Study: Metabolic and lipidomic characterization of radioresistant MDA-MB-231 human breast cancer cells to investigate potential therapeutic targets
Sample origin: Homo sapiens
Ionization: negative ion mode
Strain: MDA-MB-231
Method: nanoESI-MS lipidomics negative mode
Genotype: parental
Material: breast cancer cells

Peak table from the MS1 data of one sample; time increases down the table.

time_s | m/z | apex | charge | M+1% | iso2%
53 | 560.2 | 3.4e3 | - | - | -
53 | 887.0 | 2.8e3 | - | - | -
53 | 776.5 | 2.4e3 | - | - | -
53 | 641.3 | 2.1e3 | - | - | -
53 | 633.4 | 2.0e3 | - | - | -
53 | 857.7 | 1.8e3 | - | - | -
54 | 615.7 | 4.3e3 | - | - | -
54 | 582.2 | 3.9e3 | - | - | -
54 | 614.3 | 2.6e3 | - | - | -
54 | 889.7 | 2.5e3 | - | - | -
54 | 576.4 | 2.5e3 | - | - | -
54 | 509.8 | 2.2e3 | - | - | -
54 | 630.5 | 2.0e3 | - | - | -
54 | 807.7 | 4.1e3 | - | - | -
54 | 593.2 | 3.5e3 | - | - | -
54 | 818.7 | 2.5e3 | - | - | -
54 | 484.1 | 2.0e3 | - | - | -
54 | 624.2 | 2.0e3 | 1 | 54 | -
54 | 812.5 | 1.9e3 | - | - | -
54 | 613.0 | 3.7e3 | - | - | -
54 | 774.4 | 2.8e3 | - | - | -
54 | 888.8 | 2.8e3 | - | - | -
54 | 861.4 | 2.7e3 | - | - | -
54 | 762.0 | 2.6e3 | - | - | -
54 | 845.4 | 2.2e3 | - | - | -
54 | 810.7 | 2.1e3 | - | - | -
54 | 1062.7 | 2.0e3 | - | - | -
54 | 886.6 | 4.4e3 | - | - | -
54 | 833.7 | 3.7e3 | - | - | -
54 | 576.1 | 3.6e3 | - | - | -
54 | 590.0 | 3.5e3 | - | - | -
54 | 577.7 | 3.3e3 | - | - | -
54 | 837.6 | 2.6e3 | 1 | 72 | -
54 | 773.6 | 2.4e3 | - | - | -
54 | 1038.8 | 2.1e3 | - | - | -
54 | 721.6 | 2.0e3 | - | - | -
54 | 808.0 | 4.2e3 | - | - | -
54 | 556.7 | 3.0e3 | - | - | -
54 | 597.1 | 3.0e3 | - | - | -
54 | 791.4 | 2.4e3 | - | - | -
54 | 1037.4 | 2.1e3 | - | - | -
54 | 1088.5 | 1.9e3 | - | - | -
54 | 807.5 | 4.3e3 | - | - | -
54 | 590.9 | 2.6e3 | - | - | -
54 | 549.8 | 2.4e3 | - | - | -
54 | 775.7 | 2.3e3 | - | - | -
54 | 777.5 | 1.9e3 | - | - | -
54 | 1088.1 | 1.9e3 | 1 | 73 | -
55 | 566.7 | 4.7e3 | - | - | -
55 | 579.1 | 2.8e3 | - | - | -
55 | 580.8 | 2.6e3 | - | - | -
55 | 806.7 | 2.5e3 | - | - | -
55 | 632.1 | 3.1e3 | - | - | -
55 | 809.9 | 3.1e3 | 1 | 58 | -
55 | 810.0 | 3.0e3 | 1 | 59 | -
55 | 864.6 | 2.9e3 | - | - | -
55 | 783.9 | 2.8e3 | - | - | -
55 | 533.2 | 2.4e3 | - | - | -
55 | 806.1 | 2.3e3 | - | - | -
55 | 642.3 | 2.2e3 | - | - | -
55 | 592.4 | 3.6e3 | - | - | -
55 | 540.0 | 3.0e3 | - | - | -
55 | 538.6 | 2.8e3 | - | - | -
55 | 883.6 | 2.3e3 | 1 | 74 | -
55 | 764.6 | 2.3e3 | - | - | -
55 | 716.6 | 1.8e3 | - | - | -
55 | 536.0 | 4.9e3 | - | - | -
55 | 592.2 | 4.4e3 | - | - | -
55 | 539.1 | 4.2e3 | - | - | -
55 | 1040.8 | 2.3e3 | - | - | -
55 | 619.0 | 2.0e3 | - | - | -
55 | 512.3 | 2.0e3 | - | - | -
55 | 635.1 | 1.9e3 | - | - | -
55 | 601.1 | 1.9e3 | - | - | -
55 | 553.1 | 1.9e3 | - | - | -
55 | 484.3 | 1.9e3 | - | - | -
55 | 761.1 | 4.7e3 | - | - | -
55 | 598.1 | 2.7e3 | - | - | -
55 | 607.5 | 2.2e3 | - | - | -
55 | 887.1 | 2.0e3 | - | - | -
55 | 644.3 | 1.9e3 | - | - | -
55 | 595.2 | 4.8e3 | - | - | -
55 | 583.1 | 4.8e3 | - | - | -
55 | 551.2 | 3.0e3 | - | - | -
55 | 666.3 | 2.2e3 | - | - | -
55 | 600.1 | 2.9e3 | - | - | -
55 | 831.4 | 2.8e3 | - | - | -
55 | 819.5 | 2.8e3 | - | - | -
55 | 834.4 | 2.6e3 | 1 | 75 | -
55 | 762.5 | 2.4e3 | - | - | -
55 | 857.5 | 2.0e3 | - | - | -
55 | 576.7 | 2.0e3 | - | - | -
55 | 748.2 | 1.9e3 | - | - | -
55 | 586.5 | 4.8e3 | - | - | -
55 | 1063.7 | 2.8e3 | - | - | -
55 | 512.1 | 2.5e3 | - | - | -
55 | 1061.4 | 2.1e3 | - | - | -
55 | 549.3 | 2.0e3 | - | - | -
56 | 615.7 | 3.2e3 | - | - | -
56 | 552.2 | 3.0e3 | - | - | -
